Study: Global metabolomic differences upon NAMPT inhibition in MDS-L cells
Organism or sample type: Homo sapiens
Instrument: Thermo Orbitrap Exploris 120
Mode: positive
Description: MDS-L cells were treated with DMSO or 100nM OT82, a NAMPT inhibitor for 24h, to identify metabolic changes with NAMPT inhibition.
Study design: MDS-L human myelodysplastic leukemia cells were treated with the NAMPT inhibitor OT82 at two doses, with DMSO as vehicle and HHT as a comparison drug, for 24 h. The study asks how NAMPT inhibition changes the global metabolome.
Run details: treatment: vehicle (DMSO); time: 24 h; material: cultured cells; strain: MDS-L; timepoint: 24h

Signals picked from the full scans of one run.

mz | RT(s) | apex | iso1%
87.506 | 16 | 5.0e4 | -
173.030 | 16 | 3.7e4 | -
115.964 | 16 | 3.0e5 | -
91.506 | 16 | 1.9e5 | -
119.528 | 16 | 1.5e5 | -
181.996 | 17 | 3.9e4 | -
87.505 | 17 | 3.1e4 | -
102.011 | 17 | 2.9e4 | -
143.959 | 17 | 1.2e5 | -
254.949 | 17 | 6.5e4 | -
238.431 | 17 | 4.0e4 | -
264.873 | 17 | 2.9e4 | -
78.500 | 17 | 3.5e4 | -
299.079 | 17 | 3.2e4 | -
200.991 | 17 | 3.1e4 | -
112.021 | 17 | 5.1e4 | -
89.002 | 17 | 4.6e4 | -
261.891 | 17 | 4.1e4 | -
175.942 | 18 | 6.3e4 | -
87.506 | 18 | 4.2e4 | -
171.993 | 18 | 4.7e5 | -
148.977 | 18 | 3.8e5 | -
292.376 | 18 | 1.5e5 | -
266.884 | 18 | 1.1e5 | -
112.520 | 18 | 7.3e4 | -
291.378 | 18 | 3.9e4 | -
175.977 | 18 | 2.9e4 | -
199.988 | 18 | 3.2e5 | -
303.884 | 18 | 1.8e5 | -
259.402 | 18 | 5.1e4 | -
467.802 | 18 | 3.9e4 | -
174.976 | 18 | 3.9e4 | -
299.889 | 18 | 3.3e4 | -
249.939 | 18 | 2.8e4 | -
115.964 | 19 | 2.9e5 | -
143.959 | 19 | 1.3e5 | -
93.034 | 19 | 2.9e4 | -
83.039 | 19 | 4.7e4 | -
120.027 | 19 | 4.2e4 | -
169.998 | 19 | 3.9e4 | -
74.531 | 19 | 3.5e4 | -
152.071 | 19 | 3.4e4 | -
91.054 | 19 | 3.3e4 | -
120.029 | 19 | 3.1e4 | -
204.967 | 20 | 1.0e5 | -
112.520 | 20 | 7.9e4 | -
181.996 | 20 | 4.5e4 | -
95.044 | 20 | 2.8e4 | -
173.081 | 20 | 2.8e4 | -
68.993 | 21 | 3.5e5 | -
112.021 | 21 | 3.4e4 | -
115.964 | 21 | 2.7e5 | -
163.940 | 21 | 4.2e4 | -
91.508 | 21 | 3.1e4 | -
149.956 | 22 | 1.8e5 | -
175.955 | 22 | 3.3e4 | -
181.996 | 22 | 3.6e4 | -
190.993 | 23 | 3.0e4 | -
77.500 | 23 | 3.0e4 | -
98.016 | 23 | 6.2e4 | -
120.027 | 23 | 5.5e4 | -
70.013 | 23 | 4.3e5 | -
258.886 | 23 | 3.7e4 | -
185.092 | 24 | 3.3e4 | -
299.258 | 24 | 3.1e4 | -
231.916 | 24 | 2.9e4 | -
217.003 | 24 | 3.6e4 | -
91.025 | 24 | 2.9e4 | -
108.518 | 25 | 1.6e5 | -
273.892 | 25 | 7.2e4 | -
181.996 | 25 | 4.7e4 | -
208.944 | 25 | 4.0e4 | -
112.021 | 25 | 3.6e4 | -
143.082 | 25 | 3.0e4 | -
68.993 | 25 | 3.3e5 | -
115.964 | 25 | 2.7e5 | -
87.506 | 25 | 4.2e4 | -
156.991 | 26 | 1.5e5 | -
101.012 | 26 | 1.0e5 | -
119.517 | 26 | 3.2e4 | -
118.029 | 26 | 3.2e4 | -
243.159 | 26 | 3.1e4 | -
79.021 | 26 | 3.1e4 | -
68.993 | 26 | 3.6e5 | -
186.993 | 26 | 6.4e4 | -
140.070 | 26 | 2.9e4 | -
74.096 | 27 | 4.6e5 | -
236.939 | 27 | 1.4e5 | -
143.959 | 27 | 1.2e5 | -
82.022 | 27 | 4.8e4 | -
118.086 | 28 | 2.7e5 | -
283.370 | 28 | 3.4e4 | -
126.987 | 28 | 3.1e4 | -
115.964 | 29 | 2.7e5 | -
91.505 | 29 | 3.0e5 | -
231.916 | 29 | 2.9e4 | -
289.966 | 29 | 2.8e4 | -
112.520 | 29 | 7.8e4 | -
485.812 | 29 | 3.7e4 | -
181.996 | 29 | 3.5e4 | -
163.133 | 29 | 3.2e4 | -
99.531 | 29 | 2.4e5 | -
130.159 | 29 | 2.3e5 | -
117.935 | 29 | 3.6e4 | -
78.500 | 29 | 3.2e4 | -
68.993 | 30 | 4.0e5 | -
181.996 | 30 | 3.6e4 | -
79.520 | 30 | 3.1e4 | -
91.028 | 31 | 1.3e5 | -
222.112 | 31 | 3.2e4 | -
292.376 | 31 | 1.3e5 | -
270.887 | 31 | 3.5e4 | -
70.013 | 32 | 4.0e5 | -
83.039 | 32 | 4.7e4 | -
83.060 | 32 | 4.2e4 | -
87.505 | 32 | 3.8e4 | -
120.027 | 32 | 4.7e4 | -
68.993 | 32 | 3.8e5 | -
143.959 | 32 | 1.1e5 | -
161.970 | 33 | 1.2e5 | -
98.016 | 33 | 6.1e4 | -
187.960 | 33 | 4.7e4 | -
173.081 | 33 | 3.7e4 | -
78.500 | 33 | 3.4e4 | -
112.520 | 33 | 8.1e4 | -
120.028 | 33 | 4.3e4 | -
119.517 | 33 | 2.9e4 | -
169.977 | 33 | 3.1e4 | -
448.291 | 34 | 1.1e5 | -
119.029 | 34 | 8.0e4 | -
200.766 | 34 | 6.5e4 | -
91.009 | 34 | 4.9e4 | -
227.983 | 34 | 4.1e4 | -
291.640 | 34 | 5.2e4 | -
176.092 | 34 | 3.6e4 | -
205.438 | 34 | 3.5e5 | 30
83.037 | 34 | 3.4e5 | -
307.653 | 34 | 1.6e5 | -
143.959 | 34 | 1.4e5 | -
88.004 | 34 | 8.4e4 | -
89.011 | 34 | 6.3e4 | -
67.996 | 34 | 4.0e4 | -
160.965 | 34 | 3.1e4 | -
107.020 | 34 | 1.6e5 | -
98.016 | 34 | 8.3e4 | -
112.520 | 34 | 6.4e4 | -
113.029 | 34 | 5.5e4 | -
129.020 | 34 | 4.9e4 | -
100.932 | 34 | 4.0e4 | -
290.887 | 34 | 3.9e4 | -
299.913 | 34 | 3.8e4 | -
204.088 | 34 | 3.6e4 | -
170.985 | 34 | 3.3e4 | -
295.871 | 34 | 3.3e4 | -
318.908 | 34 | 3.1e4 | -
133.927 | 34 | 3.0e4 | -
99.011 | 35 | 2.7e5 | -
115.964 | 35 | 2.6e5 | -
94.545 | 35 | 2.2e5 | -
74.032 | 35 | 1.9e5 | -
305.900 | 35 | 1.5e5 | -
90.005 | 35 | 1.5e5 | -
161.970 | 35 | 1.3e5 | -
248.090 | 35 | 7.8e4 | -
160.972 | 35 | 7.7e4 | -
107.518 | 35 | 6.7e4 | -
285.894 | 35 | 6.6e4 | -
87.506 | 35 | 6.5e4 | -
318.887 | 35 | 5.7e4 | -
111.530 | 35 | 5.1e4 | -
197.001 | 35 | 4.8e4 | -
177.980 | 35 | 4.7e4 | -
78.500 | 35 | 4.5e4 | -
264.873 | 35 | 4.5e4 | -
277.860 | 35 | 4.2e4 | -
183.982 | 35 | 3.7e4 | -
201.991 | 35 | 3.6e4 | -
246.862 | 35 | 3.5e4 | -
250.086 | 35 | 3.0e4 | -
173.165 | 35 | 3.0e4 | -
179.991 | 35 | 2.9e4 | -
229.099 | 35 | 4.9e5 | -
74.032 | 35 | 2.7e5 | -
255.939 | 35 | 2.4e5 | 18
65.073 | 35 | 2.4e5 | -
152.036 | 35 | 1.9e5 | -
273.950 | 35 | 1.2e5 | -
159.965 | 35 | 1.1e5 | -
89.545 | 35 | 1.0e5 | -
328.915 | 35 | 9.6e4 | -
91.045 | 35 | 9.5e4 | -
97.969 | 35 | 8.2e4 | -
103.552 | 35 | 6.6e4 | -
296.966 | 35 | 5.7e4 | -
308.155 | 35 | 4.7e4 | -
71.531 | 35 | 4.4e4 | -
97.552 | 35 | 4.4e4 | -
92.040 | 35 | 3.5e4 | -
265.016 | 35 | 3.4e4 | -
297.242 | 35 | 3.1e4 | -
